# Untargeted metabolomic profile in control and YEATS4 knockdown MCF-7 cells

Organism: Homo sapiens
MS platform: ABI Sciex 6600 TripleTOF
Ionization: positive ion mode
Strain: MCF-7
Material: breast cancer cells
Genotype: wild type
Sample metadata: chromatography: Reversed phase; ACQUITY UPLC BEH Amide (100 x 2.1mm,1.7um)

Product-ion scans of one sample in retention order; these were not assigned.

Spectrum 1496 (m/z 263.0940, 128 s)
174.0457	100
158.0894	100
144.0852	20
132.0175	100
130.0725	40
122.9629	20
118.0785	20
100.0249	40
97.0631	20
93.0582	20
89.0249	20
86.9919	40
86.0077	80
58.9941	40

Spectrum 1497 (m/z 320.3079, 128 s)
320.3097	96
228.2354	66
207.1009	16
202.0136	16
157.0767	16
143.8138	16
136.0639	16
132.0853	16
123.0891	16
91.0572	100
86.0077	16
58.9800	16
58.0683	33
57.0703	16

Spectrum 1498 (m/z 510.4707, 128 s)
510.4648	100
339.2652	16
330.3628	16
320.3047	16
310.9198	16
232.0238	16
228.2417	16
223.1493	32
205.0874	16
165.1082	16
123.0580	16
121.9567	16
85.0291	32
80.0526	16

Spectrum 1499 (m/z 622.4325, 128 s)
574.2256	24
510.4838	24
322.7213	12
308.9578	12
254.2159	12
235.1576	12
184.0757	100
144.1105	12
131.1003	12
129.8610	12
112.0475	12
86.0989	12
85.0239	12
70.0903	12

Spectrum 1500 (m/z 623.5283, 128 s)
339.2937	100
285.2282	50
184.0795	100
143.0883	50
135.1001	25
123.0938	25
121.1030	50
117.0682	25
109.1066	25
97.0687	25
91.0558	25
83.0848	25
69.0272	25
67.0542	25

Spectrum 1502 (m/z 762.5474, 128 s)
752.5548	20
693.4727	1
621.5105	57
611.5132	2
311.2742	1
187.0892	1
186.0813	8
185.0819	22
184.0795	100
86.0989	4

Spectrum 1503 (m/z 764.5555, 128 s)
764.5499	8
762.6237	20
623.5267	100
621.5140	7
339.3015	4
185.0858	2
184.0815	7

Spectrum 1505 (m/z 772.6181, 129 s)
772.6188	100
770.5966	5
184.0795	78
86.0976	1

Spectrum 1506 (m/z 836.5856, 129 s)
772.6149	100
756.5851	3
713.4589	2
695.5912	3
627.1219	2
453.1347	2
450.7565	2
262.0621	17
186.0871	3
185.0839	3
184.0757	76
125.0050	2
104.1124	2
86.1042	2

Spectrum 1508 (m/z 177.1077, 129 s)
160.0838	28
142.0716	20
140.0602	12
134.1041	8
132.0516	100
130.0759	8
118.0665	12
117.0653	16
115.0547	20
93.0475	8
91.0560	12
77.0400	4
65.9643	4
59.0557	4

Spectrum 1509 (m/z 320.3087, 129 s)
320.3102	69
228.2400	58
160.0749	18
142.0699	18
132.0807	18
130.0727	9
120.0769	9
117.0608	9
115.0607	9
93.9675	9
91.0560	100
65.0442	9
61.0421	9
58.0642	28

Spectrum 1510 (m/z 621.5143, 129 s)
621.5151	100
312.3792	20
311.2574	20
289.7419	20
251.1870	20
237.7361	20
228.2336	20
197.1695	20
195.1598	20
185.0765	20
184.0818	20
168.9372	20
134.9925	20
91.0547	20

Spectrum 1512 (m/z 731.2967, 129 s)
185.0823	9
184.0798	100
86.0991	1

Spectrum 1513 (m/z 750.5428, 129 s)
731.5771	100
730.5664	2
609.5141	4
185.0861	4
184.0818	27

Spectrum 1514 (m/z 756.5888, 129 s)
756.5864	100
184.0798	80

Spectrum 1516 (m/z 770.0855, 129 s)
758.6057	100
184.0798	41

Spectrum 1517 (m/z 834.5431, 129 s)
832.0553	7
775.5488	7
770.5277	40
711.4719	14
635.6794	7
629.5819	7
628.5562	7
357.0779	3
356.0854	3
262.0580	3
185.0784	3
184.0818	100
139.1752	3
86.0939	3

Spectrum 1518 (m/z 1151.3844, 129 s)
1151.3749	25
834.6437	100
374.6871	12
287.3522	12
271.2697	6
255.2796	6
253.0771	6
242.9651	6
230.7415	6
228.0935	6
211.2272	6
209.9566	6
184.0818	12
164.9641	6

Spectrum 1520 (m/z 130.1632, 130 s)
128.0546	22
103.0584	100
102.0522	11
95.0359	11
88.9031	11
84.0523	22
77.0424	95
71.0550	11
70.0680	22
57.0736	33
56.0483	11
53.0417	11
46.0484	11
41.0416	33

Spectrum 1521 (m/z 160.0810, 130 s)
140.1384	25
132.0565	25
131.0732	50
130.0695	50
121.0182	25
117.0638	100
116.0533	50
115.0547	50
114.0409	25
112.9032	25
104.0581	25
90.0477	75
57.9689	25
56.0494	25

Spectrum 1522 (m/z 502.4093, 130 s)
502.4040	100
466.3214	18
455.7539	18
454.1891	18
418.6685	18
313.2765	18
305.0381	18
228.1466	18
223.7400	18
202.0639	18
119.0918	18
107.0861	18
85.0279	18
60.0873	18

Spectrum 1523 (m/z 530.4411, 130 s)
530.4422	100
513.3942	16
502.4198	32
488.5928	16
468.7128	16
400.4839	16
391.6736	16
335.2705	14
277.1340	16
212.9218	16
140.1418	16
133.1018	16
95.0880	16
67.0313	16

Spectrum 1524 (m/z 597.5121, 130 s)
597.5098	100
530.4196	19
313.2839	19
311.2649	46
123.1237	9
119.8337	9
119.0933	9
117.0729	19
99.0883	9
91.0573	9
81.0770	9
80.9379	9
69.0670	9
67.0555	9

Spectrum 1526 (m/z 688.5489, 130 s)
688.5494	21
650.4657	29
547.4924	100
459.1294	11
280.2756	11
255.8098	5
253.1285	5
242.7374	5
184.0798	73
126.0791	5
86.0952	11
84.9385	5
77.0165	5
60.0807	5

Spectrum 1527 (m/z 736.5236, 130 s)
595.4950	100
593.6479	2
547.4957	3
434.2763	2
328.2873	1
311.2698	10
187.0856	3
186.0874	5
185.0823	7
184.0779	20
44.0497	2

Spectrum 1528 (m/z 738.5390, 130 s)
738.5423	6
736.6110	3
597.5098	100
595.4984	8
313.2889	2
311.2698	5

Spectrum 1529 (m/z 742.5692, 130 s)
742.5656	69
738.5461	9
730.5664	4
683.4403	10
601.5463	96
600.5402	4
599.5315	6
597.5098	100
596.5243	4
476.3379	4
313.2839	4
311.2698	5
184.0798	56
162.9612	4

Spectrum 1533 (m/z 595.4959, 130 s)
595.4982	100
374.7250	20
365.2826	20
347.7386	20
319.8374	20
311.2672	40
310.9846	20
308.7779	20
259.0544	20
204.0846	20
184.0836	20
117.0744	20
95.0619	20
87.0458	20

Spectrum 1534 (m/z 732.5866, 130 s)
732.5883	78
184.0817	100

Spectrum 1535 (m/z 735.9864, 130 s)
732.5845	100
595.4913	3
185.0822	2
184.0798	66

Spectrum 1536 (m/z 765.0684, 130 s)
765.0717	48
736.6107	8
735.5927	29
624.5281	100
623.5240	55
595.5051	21
476.3347	6
339.2916	8
186.0835	10
185.0803	8
184.0779	21
109.1053	4
91.0519	4
79.0549	4

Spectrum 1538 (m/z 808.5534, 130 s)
801.5826	2
790.6265	2
790.4882	2
766.5145	2
749.5363	5
667.5624	3
625.5505	2
322.4012	2
262.0579	21
186.0892	2
185.0937	2
184.0779	100
104.1082	2
86.0991	2

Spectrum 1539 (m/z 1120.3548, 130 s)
1120.3512	28
808.6208	100
755.5737	35
754.5619	50
753.5701	14
752.5403	28
749.5401	14
733.6005	14
732.5845	21
730.5623	28
727.5380	14
554.3401	14
184.0798	28
78.0349	14

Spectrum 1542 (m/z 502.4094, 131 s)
361.2914	17
230.2507	100
212.2476	42
147.1226	25
123.1236	17
121.1063	17
109.1038	17
95.0893	25
86.1004	17
85.0305	86
79.0562	17
71.0881	34
62.0608	17
57.0714	25

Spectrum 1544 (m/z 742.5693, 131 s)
730.5699	100
683.4327	1
601.5425	5
184.0798	30

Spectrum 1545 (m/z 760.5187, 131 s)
601.5391	1
186.0835	2
185.0841	4
184.0798	100
86.1017	1

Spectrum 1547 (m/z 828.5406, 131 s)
810.6242	34
801.5428	51
792.4730	34
769.5135	34
754.5696	34
743.5001	51
730.5585	100
727.5417	34
645.5142	34
557.5643	34
298.9131	34
275.3400	34
184.0855	85
86.0991	34

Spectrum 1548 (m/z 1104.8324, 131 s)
1104.8444	100
828.5359	22
769.5953	14
754.5928	22
753.5624	14
752.5443	29
733.5967	14
726.5338	29
476.3561	14
266.1644	7
206.7676	7
184.0779	7
132.1259	14
93.8953	14

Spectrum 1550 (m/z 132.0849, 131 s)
115.0560	100
90.9392	50
86.0677	50
77.0435	50
74.0655	50
72.9857	50
69.0727	50
62.9329	100
58.9876	50
57.0544	50
55.0563	50
44.0487	100
42.9559	50
41.0397	100

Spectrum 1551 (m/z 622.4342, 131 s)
622.4324	68
512.9063	10
467.3986	10
463.2695	10
453.6974	10
444.5065	10
341.1965	10
327.2182	10
262.9684	10
241.9100	10
237.7379	10
184.0796	100
146.0844	10
122.9006	10

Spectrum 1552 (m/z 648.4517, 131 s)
648.4518	38
622.4254	5
474.1099	2
396.7234	2
352.2050	2
337.2337	2
329.9517	2
300.0558	2
252.0805	2
211.2555	2
184.0815	100
165.9201	2
127.8493	2
68.9116	2

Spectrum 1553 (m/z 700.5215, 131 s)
700.5186	100
648.4626	8
641.4458	25
559.5034	5
517.4423	5
495.4720	5
218.2161	3
191.9510	3
184.0815	54
160.1938	3
146.9929	3
138.9164	3
104.1095	3
86.0990	8

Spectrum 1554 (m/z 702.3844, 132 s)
700.5261	1
561.5096	2
184.0815	100
125.0019	1

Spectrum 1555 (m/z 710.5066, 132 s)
702.5361	100
667.4817	3
569.4803	51
561.5063	9
285.2544	6
186.0833	3
185.0839	4
184.0834	65
164.0103	3
125.0050	3
113.9732	1
108.0800	1
86.1016	1
62.0298	1

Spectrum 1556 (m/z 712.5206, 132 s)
712.5208	31
710.5827	7
653.4431	4
571.4943	100
569.4836	15
529.4384	4
343.2764	4
285.2544	9
203.1819	4
185.0801	4
184.0872	4
113.9927	2
112.1382	2
74.0703	2

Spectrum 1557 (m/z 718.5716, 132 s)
718.5696	69
577.5443	2
184.0796	100
86.0976	1

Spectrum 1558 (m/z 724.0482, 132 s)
718.5658	100
665.4390	3
577.5375	6
450.3210	2
185.0877	1
184.0796	63

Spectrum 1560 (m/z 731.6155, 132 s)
728.5496	2
185.0801	12
184.0796	100
86.0990	1

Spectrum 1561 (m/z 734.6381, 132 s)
731.5722	36
186.0833	7
185.0839	15
184.0796	100
86.0976	1

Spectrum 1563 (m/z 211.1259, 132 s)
211.1289	18
169.0757	6
165.1173	21
149.0858	4
139.1036	26
124.0906	8
123.0814	10
122.0778	56
110.0791	4
107.0670	4
81.0465	100
67.9908	2
59.0653	4
54.0319	2

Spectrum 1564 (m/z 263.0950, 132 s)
263.0961	6
176.0576	23
174.0439	100
173.0330	14
159.0964	8
158.0894	26
144.0886	12
132.0159	100
130.0677	36
118.0678	19
100.0249	21
86.0090	98
76.0243	4
58.9973	8

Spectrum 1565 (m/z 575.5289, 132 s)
575.5229	100
386.2930	22
265.2661	13
237.2246	16
135.1197	10
132.0837	31
111.1226	7
109.1037	7
97.1047	7
95.0892	10
86.0090	10
83.0873	10
81.0693	13
67.0530	7

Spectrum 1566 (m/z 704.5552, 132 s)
704.5528	56
184.0796	100

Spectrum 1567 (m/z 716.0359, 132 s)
704.5528	100
575.5297	15
184.0796	62

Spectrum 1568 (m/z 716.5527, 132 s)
716.5593	5
575.5297	100
184.0777	6

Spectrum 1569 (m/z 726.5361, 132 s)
726.5367	100
724.2883	1
716.5668	2
667.4599	18
575.5263	22
543.4609	7
521.4749	2
184.0777	1
146.9895	3
86.0976	3

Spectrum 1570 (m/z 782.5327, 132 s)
726.5405	100
723.5245	4
667.4562	25
641.5598	1
623.5373	1
599.5202	2
585.4880	1
543.4510	7
521.4781	2
361.2910	1
262.0599	16
184.0815	45
146.9827	2
86.1003	2

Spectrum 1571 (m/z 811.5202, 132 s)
811.5318	50
782.5966	61
746.5565	5
745.5699	5
731.5760	7
726.5405	100
723.5170	7
670.5533	7
667.4526	9
543.4641	7
263.0550	7
262.0622	32
185.0781	7
184.0796	53

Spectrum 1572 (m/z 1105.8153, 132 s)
1097.5677	23
811.6319	46
811.5118	46
780.5731	23
755.5767	23
754.5764	34
753.5576	23
752.5549	23
727.5371	23
726.5443	100
611.2526	23
344.8249	23
199.8900	11
199.0266	11

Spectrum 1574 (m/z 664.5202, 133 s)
664.5298	50
608.4175	7
552.3562	4
551.3460	4
541.4514	4
523.4861	4
496.2766	4
316.9059	4
184.0816	100
175.9607	2
125.0004	2
112.8523	4
89.0594	2
86.0977	7
